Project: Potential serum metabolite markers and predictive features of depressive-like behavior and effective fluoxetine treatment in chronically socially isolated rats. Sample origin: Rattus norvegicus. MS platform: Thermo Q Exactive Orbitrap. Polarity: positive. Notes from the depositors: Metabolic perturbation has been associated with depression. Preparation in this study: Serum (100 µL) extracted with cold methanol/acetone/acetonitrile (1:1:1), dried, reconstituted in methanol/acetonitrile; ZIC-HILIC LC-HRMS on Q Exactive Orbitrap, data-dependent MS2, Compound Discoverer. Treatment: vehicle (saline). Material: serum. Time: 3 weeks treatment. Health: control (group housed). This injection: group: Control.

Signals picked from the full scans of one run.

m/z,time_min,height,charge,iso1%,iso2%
581.9063,11.65,3.1e5,-,-,-
338.9641,11.65,2.8e5,-,-,-
294.9247,11.65,2.8e5,-,-,-
710.3720,11.65,1.7e5,-,-,-
184.0941,11.65,1.5e5,-,-,-
105.0497,11.65,1.3e5,-,-,-
64.0296,11.65,1.3e5,-,-,-
594.9176,11.65,1.3e5,-,-,-
64.0036,11.65,1.3e5,-,-,-
440.8685,11.65,6.3e4,-,-,-
689.9164,11.71,1.6e6,-,-,-
757.9033,11.71,1.2e6,-,-,-
260.0110,11.71,9.6e5,-,-,-
798.3691,11.71,6.4e5,-,-,-
288.0068,11.71,4.2e5,-,-,-
764.3765,11.71,3.9e5,-,-,-
628.4014,11.71,3.3e5,-,-,-
730.8885,11.71,1.9e5,-,-,-
798.8741,11.71,1.5e5,-,-,-
662.9038,11.71,1.2e5,-,-,-
195.0568,11.71,1.0e5,-,-,-
83.0680,11.71,8.9e4,-,-,-
90.9671,11.71,7.0e4,-,-,-
365.1044,11.76,3.5e5,-,-,-
219.0971,11.76,3.2e5,-,-,-
263.0608,11.76,2.2e5,-,-,-
353.0298,11.76,1.9e5,-,-,-
136.0060,11.76,8.2e4,-,-,-
231.1697,11.81,4.8e5,-,-,-
406.9515,11.81,4.3e5,-,-,-
433.0919,11.81,2.1e5,-,-,-
124.0389,11.81,6.4e4,-,-,-
874.9498,11.87,6.6e5,2,98,-
885.9391,11.87,5.7e5,2,104,-
852.9663,11.87,4.2e5,2,101,-
896.9312,11.87,2.8e5,-,-,-
181.0079,11.87,1.2e5,-,-,-
304.8933,11.87,1.1e5,-,-,-
252.0771,11.92,1.6e6,-,-,-
863.9581,11.92,5.7e5,2,88,-
